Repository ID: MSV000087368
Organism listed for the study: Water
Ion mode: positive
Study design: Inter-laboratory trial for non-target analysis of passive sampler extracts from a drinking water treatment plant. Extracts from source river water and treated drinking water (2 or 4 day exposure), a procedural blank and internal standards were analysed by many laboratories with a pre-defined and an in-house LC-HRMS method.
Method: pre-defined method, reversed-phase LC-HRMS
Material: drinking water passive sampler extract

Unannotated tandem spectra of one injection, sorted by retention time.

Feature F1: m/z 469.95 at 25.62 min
above 60% of base peak: [457.3410 459.1801 443.3369]
25-60%: [443.2098 443.1803 441.2909 455.3138 457.3590 387.1108 439.1996 465.3252 327.0686]

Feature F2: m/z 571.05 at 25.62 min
above 60% of base peak: [133.0823 519.4373]
25-60%: [177.1089 519.4277 499.2473 133.0904 547.2282 531.2520 327.1981 519.4468 499.2536 371.2298 520.4360 523.3704 561.3969 561.3702 327.2057 545.3940 517.3118 499.2379 532.2523]
5-25%: [164.9211 545.3514 495.2717 555.3133 499.2222 531.3297 555.3066 200.8592 545.3350 531.2715 555.2934 415.2579 495.2780 531.2650 547.2183]

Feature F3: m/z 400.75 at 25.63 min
above 60% of base peak: [311.2920 283.2594 327.0787 283.2665 57.0695 95.0829 399.1767 399.1823 327.0711 385.2955]
25-60%: [109.0969 311.2846 109.1013 283.2760 164.9193 164.9157 184.8915 399.1879 369.1231 184.8877 360.3190 385.2900 81.0684 360.3270 89.0559 383.2536 311.3044 387.2379 123.1158 67.0498 387.2434 81.0709 184.8820 379.2162]

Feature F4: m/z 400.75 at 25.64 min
above 60% of base peak: [283.2642 327.0787 327.0736 311.2970 327.0838 399.1795 311.2895]
25-60%: [283.2571 399.1739 109.0969 184.8839 164.9157 109.1028 283.2736 164.9211 67.0510 328.0823 385.2900 184.8896 369.1285 399.1683 399.1851 125.0940 95.0843 369.1204 385.2845 399.1627 67.0556 360.3190 397.2606 386.9285]

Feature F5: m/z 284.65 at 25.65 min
above 60% of base peak: [57.0684 201.0463]
25-60%: [69.0684 250.9655 279.0953 89.0572 279.0906 250.9700 71.0837 55.0536 266.9990 81.0684 89.0612 107.0829 55.0515 95.0856 85.1000 95.0829 67.0521 282.2751 129.0676 109.0984]
5-25%: [267.0081 145.0992 88.0730 83.0829 111.0780 102.0886 97.1002 123.1142 269.0006 79.0524 95.0884 109.0955 105.0674 133.0855]

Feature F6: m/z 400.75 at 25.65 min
above 60% of base peak: [283.2642 327.0813 311.2945]
25-60%: [283.2594 109.1013 399.1795 327.0736 311.2994 360.3190 327.0686 164.9229 81.0684 109.0969 95.0843 67.0533 215.1283 164.9193 184.8896 57.0674 387.2462 121.0992 311.3044 125.0956 81.0658]
5-25%: [123.1158 69.0684 385.3010 57.0706 399.1935 129.0517 399.1683 387.2517]

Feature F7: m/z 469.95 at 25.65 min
above 60% of base peak: [57.0684 459.1771 443.3310 443.1862 457.3500 443.2068 457.3290 439.2025]
25-60%: [184.8896 441.2997 455.3228 164.9175 383.1410 443.3192 455.3048 465.3161 387.1163 461.1737 149.0231]

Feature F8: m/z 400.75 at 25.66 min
above 60% of base peak: [283.2640 283.2593 311.2993 109.0998 327.0760 399.1793]
25-60%: [311.2943 311.2894 327.0811 360.3215 57.0695 67.0521 95.0815 327.0659 57.0673 327.0862 399.1849 164.9193 283.2498 399.1681 184.8857 399.1906 373.2311 81.0683 111.0439 387.2515 385.2871 111.0409 385.3201 328.0822 107.0843 184.8914 283.2782 123.1126 369.1229]

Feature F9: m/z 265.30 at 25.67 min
above 60% of base peak: [256.2614]
25-60%: [57.0695]
5-25%: [256.2525 88.0743 257.2692 257.2647 257.2737 102.0900 88.0703 74.0577 95.0842 81.0658 158.1504 71.0836 102.0872 257.2782 116.1063 55.0536 55.0515 69.0672 81.0683 109.0984 158.1575 81.0721 256.2839 107.0828]
below 5%: [95.0815 105.0659 241.0729 83.0867 159.1158 135.1158 119.0838 83.0841 258.2677 121.0991]

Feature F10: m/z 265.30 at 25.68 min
above 60% of base peak: [256.2635]
25-60%: [256.2725 57.0684]
5-25%: [57.0705 257.2690 88.0742 71.0836 69.0683 102.0871 102.0899 81.0670 116.1047 256.2950 71.0871 93.0690 105.0687 102.0942 55.0535 81.0695 95.0828 255.2308 67.0520 74.0588]
below 5%: [121.1021 107.0842 67.0497 158.1503 83.0827 109.1012 255.2465 119.0853 123.1125 109.0983 145.0990 155.0829 74.0612]

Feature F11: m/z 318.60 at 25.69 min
above 60% of base peak: [161.0944 312.3278 135.0423 312.3600]
25-60%: [311.2990 311.1653 57.0684 162.0991]
5-25%: [232.0779 69.0683 313.3656 71.0836 313.3308 57.0726 313.2787 177.0545 60.0785 109.0983 83.0840 55.0525 136.0458 81.0670 67.0520 215.0231 88.0742 105.0299]

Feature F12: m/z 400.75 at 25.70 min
above 60% of base peak: [283.2590 283.2638 327.0808 327.0757 95.0855 311.2916]
25-60%: [109.0983 57.0684 399.1818 311.2841 184.8836 311.2990 385.2978 369.1199 399.1706 109.1012 200.8609 327.0681 123.1125 387.2512 399.1902 109.0953 184.8913 164.9191 121.0990 57.0662 385.3033 69.0706 83.0827 369.1361 360.3212 385.2922]

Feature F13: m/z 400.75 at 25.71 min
above 60% of base peak: [283.2591 283.2639 109.0983 399.1735 327.0860 327.0758 311.2966]
25-60%: [327.0809 383.3329 283.2709 184.8894 95.0814 95.0842 109.1012 184.8856 283.2497 311.2892 107.0842 57.0684 83.0815 71.0860 142.9393 383.3192 385.2869 57.0663 385.2979 67.0544 164.9155 81.0683 69.0683 360.3213 399.1847 360.3266 369.1200 369.1281 311.2818]

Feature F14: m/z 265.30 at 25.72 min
above 60% of base peak: [256.2635]
25-60%: [57.0684]
5-25%: [257.2691 71.0848 88.0716 102.0900 88.0769 55.0525 81.0696 69.0695 256.2838 95.0814 257.2556 135.1158]
below 5%: [93.0663 105.0659 67.0532 102.0942 74.0588 81.0658 109.0983 131.0848 143.0836 256.2905 116.1047 83.0853 74.0564 119.0822 107.0828 158.1538 241.0662 147.1165 256.2950 256.2995 91.0527 133.0983]

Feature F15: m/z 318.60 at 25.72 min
above 60% of base peak: [161.0945 312.3279 161.0909 312.3328 135.0440 312.3626]
25-60%: [135.0407 312.3378 312.3502 312.3179 312.3551 57.0684 311.2966 57.0663]
5-25%: [311.1654 311.2892 311.3040 71.0848 313.3334 313.3260 313.3657 232.0715 162.0974 313.3583 311.2768 109.0983 310.3067 232.0758 311.1728 312.3030 215.0272 105.0313 146.0696 162.0938 83.0815 95.0828]

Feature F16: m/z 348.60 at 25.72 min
above 60% of base peak: [210.1070]
25-60%: [340.3954 327.0809 326.9641 327.0733 57.0684 235.0536 326.9692 95.0842 340.3591 340.3902 327.0860 192.0973 69.0683]
5-25%: [327.9625 235.0471 328.9598 327.9676 69.0706 291.1143 328.9649 109.0983 328.0769 327.0936 326.9768 73.0439 338.3420 331.2119 334.2283 192.1012 340.3824 119.0838 184.8875 81.0670 327.9752 340.4032]

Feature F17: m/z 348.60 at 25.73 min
above 60% of base peak: [210.1092]
25-60%: [326.9669 57.0695 327.0760 327.0710 57.0674 327.0659 81.0683 235.0516 327.0862 340.3878 210.1194 340.3645]
5-25%: [55.0536 340.3982 340.3568 95.0842 184.8895 327.9602 192.0955 327.9703 192.1013 203.0536 327.9652 203.0496 109.0998 328.9677 95.0815 324.3247 328.0822 341.2716 71.0837 327.9780 338.3371 331.2019 338.3474]

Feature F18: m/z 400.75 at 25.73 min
above 60% of base peak: [283.2664 109.0984 327.0837 327.0786 311.2943]
25-60%: [109.1013 399.1794 283.2570 57.0684 95.0842 399.1737 369.1230 184.8876 327.0887 283.2735 385.2320 369.1310 385.2926 164.9211 184.8914 81.0696 383.3277 135.1159 399.1934 73.0440 384.3205 399.1681 164.9156 69.0672 123.1173 373.2366 119.0869 383.1793 149.1275 327.0659 89.0585]

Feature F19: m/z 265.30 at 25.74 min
above 60% of base peak: [256.2637]
5-25%: [57.0684 257.2670 256.2772 88.0743 71.0837 102.0900 69.0683 88.0716 69.0707 55.0536 116.1063 74.0577 95.0842]
below 5%: [67.0521 158.1522 256.2862 93.0704 107.0843 95.0870 55.0556 256.2997 255.2265 109.0984 81.0671 135.1142 81.0721 109.1028 95.0815 241.0707 105.0703 83.0841 107.0814 83.0457 119.0854 255.2333]

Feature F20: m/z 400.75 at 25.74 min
above 60% of base peak: [283.2640 311.2968 327.0760 109.0998 283.2593 311.2894]
25-60%: [283.2735 399.1822 327.0837 57.0684 57.0705 184.8876 81.0683 73.0476 393.3139 200.8592 71.0860 399.1878 385.2347 373.2366 164.9156 125.0956 164.9193 360.3189 83.0828 89.0585 119.0838 67.0521 95.0842 385.2871 328.0822 383.3304 360.3269 385.3009 381.2664]

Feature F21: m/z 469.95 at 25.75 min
above 60% of base peak: [459.1709 443.1949 443.1771 457.3378]
25-60%: [441.2996 443.3279 455.3256 164.9211 457.3588 439.2053 327.0760 109.0998 444.3393 383.1381 57.0684 387.1161]

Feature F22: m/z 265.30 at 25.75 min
above 60% of base peak: [256.2612]
25-60%: [57.0684]
5-25%: [256.2747 257.2667 88.0729 102.0885 69.0683 71.0836 81.0670 55.0525 256.2904 109.0968 74.0588 158.1520 109.0997 257.2735 256.2949 256.2994 67.0543 158.1485 157.0981 123.1140 67.0509]
below 5%: [116.1031 95.0841 119.0837 81.0695 95.0800 93.0690 259.1706 105.0644 107.0813 81.0721 255.2308 133.0966 85.0973]

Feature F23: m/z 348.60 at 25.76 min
above 60% of base peak: [210.1090]
25-60%: [326.9641 327.0757 326.9590 57.0673 235.0514 327.0808 340.3616]
5-25%: [327.9624 340.4005 340.3953 327.0681 340.3538 69.0683 327.9675 326.9539 235.0449 235.0578 192.0972 327.0884 328.9521 95.0814 73.0451 123.1140 340.3875 119.0822 109.0968 291.1190 203.0474 203.0514 328.9572 328.9648 121.0990 338.3419 109.0997 121.1021]

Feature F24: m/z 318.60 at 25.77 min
above 60% of base peak: [161.0944 312.3600 312.3228 135.0439]
25-60%: [312.3426 311.1678 57.0684 311.2940]
5-25%: [232.0714 313.3631 313.3283 162.0991 95.0841 71.0824 109.1012 89.0558 284.2948 313.2737 69.0694 77.0371 67.0520 312.1690 177.0526 81.0670 98.9821 55.0525]

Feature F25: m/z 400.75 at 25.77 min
above 60% of base peak: [283.2638 311.2940 327.0783 283.2567 109.0968 399.1818]
25-60%: [399.1761 109.1012 184.8874 81.0695 67.0520 383.3136 215.1260 385.2867 164.9209 57.0684 311.2841 385.2922 95.0841 399.1930 107.0827 83.0853 184.8932 129.0531 147.1148 69.0683 393.2996 184.8836 111.1148 383.3273 383.3356 385.2344 125.0939 121.1005 383.3218 381.3126]

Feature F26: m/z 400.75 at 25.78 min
above 60% of base peak: [283.2593 283.2545 327.0811 327.0709 311.2918 311.2968 109.0998]
25-60%: [184.8857 57.0684 369.1256 399.1793 383.3331 81.0683 383.3194 69.0660 399.1849 180.8952 385.2926 399.1709 311.2869 57.0652 373.2338 383.1875 67.0532 164.9210 97.1016 283.2758 395.2456 109.1027 385.2347 73.0439 125.0924 386.9283 81.0658]

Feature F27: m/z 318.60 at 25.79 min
above 60% of base peak: [161.0928 312.3255 135.0424 312.3578]
25-60%: [57.0684 311.2943 311.1655]
5-25%: [313.3286 232.0716 313.3659 98.9836 313.2740 89.0585 69.0707 55.0536 95.0815 109.0984 60.0797 67.0509 88.0730 284.2927 71.0848 81.0696 153.0687 105.0314 154.1213]

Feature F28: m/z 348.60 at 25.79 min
above 60% of base peak: [210.1092 326.9669]
25-60%: [340.3956 327.0786 57.0684 327.0735 326.9719 326.9567 235.0494 192.0954 95.0842 327.9728 340.3878 203.0516 109.0984 338.3422 328.9625 121.0991 81.0671 327.9601 340.3593]
5-25%: [192.1013 71.0836 328.0720 340.3541 69.0683 332.3269 153.0687 60.0797 95.0815 340.3463 337.2173 67.0521 324.3297 335.2301 107.0857]

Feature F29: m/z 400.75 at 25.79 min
above 60% of base peak: [283.2617 109.0984 311.2993 327.0760 67.0532 399.1737 283.2664 311.2894]
25-60%: [399.1821 184.8895 311.3042 399.1681 283.2498 200.8591 184.8857 385.2898 385.2430 95.0828 81.0658 164.9156 57.0684 164.9229 383.3221 180.8914 327.0862 387.2432 383.3139 327.0659 383.3276 95.0869]

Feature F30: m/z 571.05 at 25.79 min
above 60% of base peak: [523.3605 545.3380]
25-60%: [523.3829 531.2485 524.3597]
5-25%: [546.3383 525.3599 517.3594 547.2180 547.3560 561.3101 507.3502 164.9174 555.3096 499.2313 521.3552 233.0757 531.3876 133.0822 551.3240 515.2542 532.2585]

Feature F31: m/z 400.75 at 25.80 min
above 60% of base peak: [283.2688 327.0736 109.1013 399.1766 283.2641 327.0837 283.2594 215.1242 55.0536 57.0695 369.1230 311.2969 311.2895 399.1710]
25-60%: [83.0828 385.2348 67.0521 95.0842 81.0684 360.3269 373.2258 164.9175 129.0532 385.2927 69.0672 200.8632 184.8838 385.2982 383.3278 385.2872 111.0439 327.0939 399.1991 399.1850 184.8896 327.0888]

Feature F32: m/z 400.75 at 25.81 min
above 60% of base peak: [283.2594 327.0812 327.0761 311.2919 283.2664]
25-60%: [385.2927 311.2994 184.8857 399.1850 57.0674 109.1013 111.0410 109.0955 121.0976 385.2844 164.9193 312.3008 383.3305 57.0695 95.0842 73.0452 67.0533 327.0659 327.0888 399.1710 369.1230 184.8934 184.8819 129.0532 387.2461 381.3103]

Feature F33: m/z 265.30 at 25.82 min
above 60% of base peak: [256.2639]
25-60%: [57.0685]
5-25%: [257.2695 71.0837 88.0744 88.0770 102.0887 71.0861 57.0727 81.0684 69.0672 116.1049 74.0589 55.0536 256.2887]
below 5%: [102.0930 95.0829 109.0985 55.0557 256.2954 105.0704 81.0709 69.0696 121.1008 67.0533 74.0613 241.0688 158.1576 225.0746 91.0502 131.0818 107.0815 117.0674 147.1151 263.0842 158.1523]

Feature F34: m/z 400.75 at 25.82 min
above 60% of base peak: [57.0685 311.3021 327.0738 327.0789 399.1853 399.1797 283.2619 283.2667 311.2872 109.0985 184.8897 399.1741]
25-60%: [95.0816 311.2946 164.9212 387.2463 81.0697 383.3280 69.0684 373.2234 399.1909 215.1284 327.0865 129.0533 184.8840 67.0510 97.1003 200.8613 399.1965 385.2296 369.1206 111.0425 55.0526 164.9176 369.1287]

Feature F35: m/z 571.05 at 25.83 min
above 60% of base peak: [523.3642 545.3484 523.3514 545.3386]
25-60%: [531.2620 545.3549 545.3287 531.2426 523.3417 561.3273 531.2523 524.3571 524.3667 546.3487 531.3785 531.2361]
5-25%: [524.3731 525.3734 546.3586 524.3796 555.3036 545.4074 525.3669 507.3634 499.2413 559.3003 133.0840 545.3976 515.3312 525.3862 561.3107 547.2383 532.2590 531.2685 513.3541 547.3533]

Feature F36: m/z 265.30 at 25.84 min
above 60% of base peak: [256.2616]
5-25%: [57.0684 257.2671 257.2625 88.0743 55.0525 71.0849 88.0717 102.0872 81.0696 116.1063 67.0533 69.0684 95.0842 256.2953 71.0825 109.0999 158.1558 71.0872 95.0801]
below 5%: [121.0992 119.0839 116.1033 105.0688 69.0707 83.0854 102.0844 121.0961 83.0816 107.0814 121.1022 255.2289 256.2885 263.0795 107.0858 119.0793]

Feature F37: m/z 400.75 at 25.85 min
above 60% of base peak: [283.2641 327.0762 327.0711 109.0984 109.1013 311.2895 399.1795 184.8877 283.2712 327.0838 215.1283]
25-60%: [399.1711 95.0856 369.1258 57.0674 111.0440 164.9175 399.1851 200.8592 81.0696 373.2259 327.0660 373.2367 383.3278 385.2294 385.2376 67.0533 107.0829 81.0658 129.0501 67.0510 311.3044 383.3361]

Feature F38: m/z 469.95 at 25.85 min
above 60% of base peak: [89.0572 133.0839 283.1767 459.1801 57.0695]
25-60%: [443.1979 457.3470 177.1126 239.1457 443.1832 457.3319 441.2938 439.2054 443.3398 71.0849 149.0213 383.1382 109.0999 327.0787 184.8858 455.3347]

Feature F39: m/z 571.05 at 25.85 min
above 60% of base peak: [545.3382 523.3607 531.2520]
25-60%: [531.2682 561.3303 546.3911 547.2413 517.3533 545.3972 524.3632 546.3386 525.3730 522.5999 533.2827 547.3759 133.0855 561.3669 200.8612 499.2316]
5-25%: [531.3943]

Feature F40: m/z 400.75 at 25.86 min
above 60% of base peak: [109.0984 283.2618 327.0736 327.0812 283.2570 311.2969 399.1767 399.1682 311.2920]
25-60%: [283.2523 184.8858 109.0955 109.1013 311.3019 371.2108 369.1258 399.2356 184.8915 111.0425 57.0695 200.8652 387.2544 73.0464 135.1159 164.9175 95.0829 129.0533 129.0548 383.3196 215.1283 57.0674 383.3251 387.2461 200.8572 95.0856]
